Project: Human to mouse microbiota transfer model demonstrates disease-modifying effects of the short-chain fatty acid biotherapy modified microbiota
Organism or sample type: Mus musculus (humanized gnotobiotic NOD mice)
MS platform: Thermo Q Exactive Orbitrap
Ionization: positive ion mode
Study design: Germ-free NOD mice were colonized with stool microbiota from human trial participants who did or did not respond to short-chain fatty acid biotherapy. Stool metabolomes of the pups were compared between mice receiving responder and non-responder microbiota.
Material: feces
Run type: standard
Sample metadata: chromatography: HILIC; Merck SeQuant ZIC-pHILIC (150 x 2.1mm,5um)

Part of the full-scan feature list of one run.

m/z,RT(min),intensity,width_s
115.0392,15.07,1.1e5,10
373.2584,15.07,1.1e5,26
213.1782,15.08,1.8e5,44
304.9601,15.08,1.4e5,11
423.1882,15.08,1.1e5,14
238.9879,15.08,9.9e4,12
89.0711,15.10,4.5e5,11
202.0692,15.10,3.8e5,21
110.0272,15.10,2.6e5,12
212.0574,15.10,2.3e5,7
340.1830,15.10,1.7e5,7
147.0766,15.10,1.1e5,22
218.0429,15.10,1.0e5,15
240.1318,15.10,1.0e5,6
198.9960,15.12,2.1e5,12
191.1160,15.13,9.5e4,6
212.0743,15.16,2.5e5,138
100.1123,15.16,1.8e5,44
340.2942,15.18,2.2e5,43
98.9948,15.18,9.1e4,10
302.0636,15.20,2.7e5,21
348.2576,15.21,1.2e5,83
199.9912,15.21,1.1e5,11
284.0534,15.23,1.8e5,19
178.0091,15.23,1.3e5,14
294.2067,15.23,9.3e4,11
134.0451,15.24,5.7e5,14
122.5474,15.24,9.4e4,10
184.0739,15.28,2.1e5,41
89.0710,15.29,3.6e5,7
339.0707,15.29,1.6e5,14
405.1995,15.29,1.5e5,10
239.9836,15.29,1.0e5,14
212.1295,15.31,2.4e5,7
212.0680,15.31,1.3e5,8
424.8607,15.31,1.3e5,41
118.1018,15.31,1.1e5,10
277.7312,15.31,1.1e5,29
118.0949,15.33,1.4e5,4
358.8834,15.33,1.3e5,49
343.2641,15.33,1.3e5,12
208.9392,15.33,1.2e5,25
240.1322,15.33,1.0e5,35
325.0439,15.34,1.4e5,14
324.9086,15.34,1.3e5,28
453.2783,15.34,1.2e5,13
694.8463,15.34,8.9e4,9
212.0618,15.37,2.5e5,10
329.1748,15.37,2.3e5,14
212.1232,15.37,2.0e5,46
340.1912,15.37,2.0e5,19
480.8528,15.37,1.4e5,76
212.1354,15.37,1.2e5,7
227.1389,15.37,1.0e5,24
307.2131,15.37,1.0e5,17
192.9653,15.39,1.9e5,36
145.9858,15.39,1.0e5,16
215.1758,15.39,1.0e5,9
152.9726,15.42,1.8e5,39
144.0636,15.42,1.8e5,12
172.1700,15.42,9.3e4,40
212.1759,15.44,9.4e4,13
169.9862,15.45,1.4e5,17
210.1496,15.47,1.4e5,37
126.0222,15.49,6.8e5,16
150.0917,15.49,1.1e5,32
209.9790,15.49,9.5e4,12
343.7651,15.49,9.1e4,8
148.0042,15.50,1.4e5,20
340.3156,15.50,1.3e5,18
112.9799,15.52,3.1e5,59
258.9370,15.53,2.1e5,44
186.9478,15.53,1.6e5,23
292.9113,15.55,1.6e5,54
252.9187,15.55,1.5e5,34
262.1443,15.55,9.5e4,11
340.3388,15.57,1.2e5,8
268.1912,15.58,9.4e4,53
246.1337,15.58,9.0e4,29
349.0545,15.61,1.4e5,19
89.0710,15.65,4.5e5,7
348.0709,15.65,2.3e5,16
453.2781,15.66,1.1e5,6
184.9802,15.68,1.3e5,13
100.1122,15.71,1.8e5,36
152.0570,15.71,1.1e5,11
398.3251,15.73,1.1e5,80
270.0832,15.74,2.3e5,47
171.0057,15.74,1.1e5,13
116.1435,15.74,9.9e4,36
357.2832,15.74,9.3e4,116
199.1284,15.74,9.0e4,8
88.0757,15.76,1.5e5,11
340.3383,15.77,2.1e5,11
212.1344,15.77,2.0e5,11
227.1393,15.77,9.8e4,5
143.1546,15.79,2.1e5,88
200.1036,15.79,1.3e5,16
299.7131,15.79,9.4e4,11
100.1121,15.81,1.7e5,13
147.1688,15.81,1.2e5,24
212.0563,15.82,2.2e5,7
340.1800,15.82,1.9e5,11
89.0710,15.84,4.7e5,5
310.0755,15.86,5.4e5,86
540.7809,15.86,9.5e4,49
292.8765,15.86,9.1e4,32
212.1292,15.89,3.0e5,26
212.0680,15.89,2.0e5,32
453.4499,15.89,1.0e5,16
198.0855,15.90,4.9e5,13
212.0335,15.90,1.1e5,22
214.0594,15.92,2.8e5,14
88.0757,15.92,1.7e5,15
250.1891,15.92,9.3e4,22
332.0573,15.94,1.8e5,40
113.0711,15.94,1.3e5,16
311.0773,15.94,9.1e4,56
106.0501,15.97,5.6e5,15
265.8864,15.98,1.1e5,34
480.8215,16.00,9.0e4,51
212.1122,16.02,2.4e5,62
340.1909,16.02,2.0e5,10
212.0617,16.02,2.0e5,17
238.1441,16.02,1.0e5,90
262.1443,16.08,8.9e4,34
255.0473,16.10,1.9e5,18
100.1123,16.10,1.8e5,54
227.1993,16.10,1.3e5,56
104.1071,16.10,9.2e4,119
340.3158,16.13,1.5e5,18
340.7182,16.13,1.0e5,9
199.1285,16.16,1.1e5,16
269.0626,16.18,2.3e5,17
88.0757,16.18,1.6e5,6
302.8994,16.21,1.2e5,7
89.1074,16.22,3.2e5,130
340.2260,16.22,2.4e5,36
452.3569,16.22,1.1e5,116
102.0340,16.22,9.2e4,60
125.0381,16.26,1.0e5,10
182.1542,16.26,9.8e4,25
170.0121,16.29,4.4e5,12
213.9762,16.29,9.5e4,14
241.0316,16.35,4.4e5,15
326.0498,16.35,2.4e5,66
209.0692,16.35,1.7e5,157
263.0133,16.35,1.1e5,18
340.1920,16.37,2.0e5,11
212.0789,16.37,1.8e5,8
227.1389,16.37,9.4e4,10
89.0710,16.39,4.6e5,15
98.9843,16.39,1.9e5,19
340.3278,16.39,1.7e5,19
340.1800,16.39,1.4e5,10
472.3785,16.39,1.2e5,14
362.2417,16.39,1.0e5,97
246.1340,16.39,9.7e4,36
210.9983,16.40,2.3e5,23
236.9517,16.40,1.3e5,23
250.8923,16.42,3.7e5,203
206.0447,16.42,9.4e4,64
188.0324,16.42,9.2e4,32
340.2942,16.43,2.1e5,22
453.2783,16.43,1.5e5,61
142.0267,16.43,1.1e5,29
702.4963,16.45,1.2e5,25
171.0058,16.47,4.3e5,23
252.0483,16.47,2.7e5,84
262.1441,16.47,1.1e5,9
214.9698,16.48,2.0e5,25
251.0547,16.51,2.1e5,55
126.0552,16.55,1.1e5,63
273.0377,16.56,9.1e4,17
313.0293,16.56,9.1e4,15
88.0757,16.58,1.7e5,25
313.1760,16.58,1.1e5,48
193.1342,16.58,9.3e4,94
260.0533,16.59,2.1e5,24
242.0429,16.59,1.5e5,17
238.1442,16.59,9.8e4,19
312.8927,16.63,1.2e5,63
164.0672,16.63,1.1e5,15
212.1286,16.64,2.2e5,10
340.3270,16.64,2.1e5,12
282.0355,16.64,1.2e5,23
527.1595,16.67,2.1e5,19
235.0306,16.67,1.0e5,8
184.9206,16.69,3.8e5,172
340.2942,16.69,1.7e5,6
421.1744,16.69,9.3e4,46
173.0562,16.71,5.9e5,12
522.2043,16.71,2.7e5,22
229.0225,16.72,2.3e5,13
160.9017,16.74,2.0e5,87
456.8049,16.80,1.2e5,145
340.2943,16.83,1.6e5,8
343.1543,16.85,1.2e5,62
102.1279,16.87,6.7e5,37
340.7184,16.87,1.1e5,7
